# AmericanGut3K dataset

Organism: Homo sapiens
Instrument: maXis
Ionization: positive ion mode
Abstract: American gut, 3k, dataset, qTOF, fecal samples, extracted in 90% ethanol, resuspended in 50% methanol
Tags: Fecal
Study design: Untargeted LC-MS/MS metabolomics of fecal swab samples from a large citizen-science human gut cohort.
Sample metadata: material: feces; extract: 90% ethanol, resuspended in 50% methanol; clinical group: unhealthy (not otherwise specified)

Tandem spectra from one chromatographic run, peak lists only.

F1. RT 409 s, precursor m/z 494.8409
87.0447 35
89.0574 62
133.0829 40
177.1115 42
210.1203 38
375.2473 87
435.2751 65
436.2846 45
486.8416 35
493.3055 100

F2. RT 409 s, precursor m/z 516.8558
89.0577 59
98.1040 32
133.0870 100
215.1428 38
232.1321 50
417.2417 40
506.3622 38
508.3517 34
515.1517 35
516.8553 40

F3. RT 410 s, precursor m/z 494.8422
133.0865 63
315.2888 29
373.2758 28
375.2519 50
395.2319 28
433.2877 28
435.2700 100
436.2715 58
483.8543 49
493.3129 82

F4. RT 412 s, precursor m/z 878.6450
79.0600 11
85.1032 13
89.0582 36
133.0836 15
159.1018 13
237.1256 11
875.4213 11
876.0910 11
876.5533 22
878.6526 100

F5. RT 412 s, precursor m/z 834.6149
89.0575 18
133.0867 24
315.2880 10
479.3144 12
599.3524 9
779.4182 21
817.5950 16
831.5034 12
832.5134 9
834.6221 100

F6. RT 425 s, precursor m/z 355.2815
77.0047 15
93.0344 10
100.0609 6
107.0884 6
129.0707 7
131.0911 6
140.1328 7
331.3017 52
332.2878 8
355.2823 100

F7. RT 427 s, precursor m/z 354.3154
117.0748 20
131.0889 19
133.0876 27
135.0832 28
313.2920 29
314.2928 23
331.3024 100
332.3072 41
338.3393 32
354.3183 77

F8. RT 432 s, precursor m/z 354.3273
77.0040 15
85.0998 23
95.0143 14
147.0793 13
310.3214 14
313.2901 32
331.3029 100
332.2996 34
338.3345 16
354.3244 62

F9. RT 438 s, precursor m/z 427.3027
82.0735 7
121.1002 6
127.0928 10
215.1249 7
215.1462 8
287.2682 10
367.1687 7
370.3046 9
425.3187 14
427.3022 100

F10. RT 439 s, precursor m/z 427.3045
115.0752 4
149.1381 4
155.0143 3
257.1998 3
279.0399 3
297.1716 3
347.2148 4
369.2933 4
409.3185 4
427.3046 100

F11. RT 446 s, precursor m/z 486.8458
89.0324 36
133.0858 55
144.0769 45
188.1053 54
219.1880 34
255.2638 39
362.2373 35
373.2164 100
404.7825 34
470.7404 37

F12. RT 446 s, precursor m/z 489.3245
124.0813 12
133.0850 28
144.0778 10
177.1140 16
188.0955 7
283.2624 23
478.3273 17
487.3002 7
487.3564 11
489.3240 100

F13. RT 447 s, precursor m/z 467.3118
89.0609 17
124.0784 13
133.0868 13
177.1113 14
188.1031 10
283.2654 20
331.1875 9
456.3339 10
463.8490 14
467.3089 100

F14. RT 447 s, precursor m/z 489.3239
89.0584 19
102.0666 10
115.0702 9
144.0742 15
177.1113 22
215.0972 9
237.1834 10
328.7298 10
487.3433 21
489.3198 100

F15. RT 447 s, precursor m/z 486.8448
89.0611 100
117.0925 64
127.1470 77
177.1163 73
232.1230 59
232.9806 75
374.7098 59
427.3495 70
443.3078 66
479.3315 66

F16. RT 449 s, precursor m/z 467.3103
89.0588 21
99.0771 17
99.1171 14
112.0767 10
132.0885 9
285.2610 11
291.1966 11
394.2870 10
429.3598 10
467.3132 100

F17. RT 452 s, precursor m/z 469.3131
144.0814 5
177.1149 4
239.1501 4
451.8870 3
466.5362 4
467.1770 3
467.2339 5
467.2956 4
467.5254 8
469.3102 100

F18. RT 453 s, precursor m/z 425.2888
89.0589 4
119.0903 4
149.1360 5
159.0824 4
280.6971 4
320.8937 4
341.2481 4
406.3558 5
408.2612 4
425.2900 100

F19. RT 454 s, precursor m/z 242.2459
85.0951 100
98.0953 62
191.0023 43
197.1796 81
224.2383 62
240.1094 50

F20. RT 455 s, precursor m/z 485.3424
112.1189 10
203.1228 7
219.1411 15
271.1410 10
275.1122 9
293.1179 7
311.2836 9
422.1884 11
483.3989 39
485.3430 100

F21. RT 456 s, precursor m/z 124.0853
124.0484 4
124.0859 100

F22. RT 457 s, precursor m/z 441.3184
135.1145 11
145.9800 8
192.0779 7
205.1897 8
225.1749 12
234.1572 10
335.1119 8
370.2203 7
405.1643 8
441.3168 100

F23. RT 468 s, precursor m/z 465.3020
98.9829 100
126.0199 66
165.1061 62
239.1525 83
270.0721 74
303.2709 58
323.8029 55
341.2935 62
463.3027 64
463.3372 89

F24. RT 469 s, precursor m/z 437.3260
98.1106 5
98.9832 100
116.9937 10

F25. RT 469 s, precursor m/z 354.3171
93.0330 7
117.0715 11
129.0729 7
131.0906 10
313.2598 7
313.2953 16
331.3015 100
332.3048 8
333.3034 8
354.3173 45

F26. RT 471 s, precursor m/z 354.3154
75.0249 13
117.0753 12
119.0827 12
131.0882 14
313.2876 24
331.3027 100
332.3115 22
333.3061 11
349.3076 18
354.3205 42

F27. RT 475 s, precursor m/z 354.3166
75.0252 13
79.0180 6
95.0161 7
147.0826 9
313.2913 23
314.2953 10
331.3022 100
332.3069 40
349.3112 15
354.3169 50

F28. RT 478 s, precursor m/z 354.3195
93.0363 17
99.0624 12
117.0739 16
119.0929 8
313.2865 19
331.3054 100
332.3062 18
333.2942 11
349.3079 19
354.3196 31

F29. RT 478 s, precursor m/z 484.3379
83.0860 45
87.0423 45
101.0674 48
173.1520 53
231.1968 56
309.1920 55
311.2904 100
434.4163 58
482.3516 48
482.3880 58

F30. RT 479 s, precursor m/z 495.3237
133.0846 39
137.1339 11
177.1137 29
231.1650 14
267.1759 14
299.9965 12
311.2952 93
443.9121 16
493.3587 14
495.3232 100
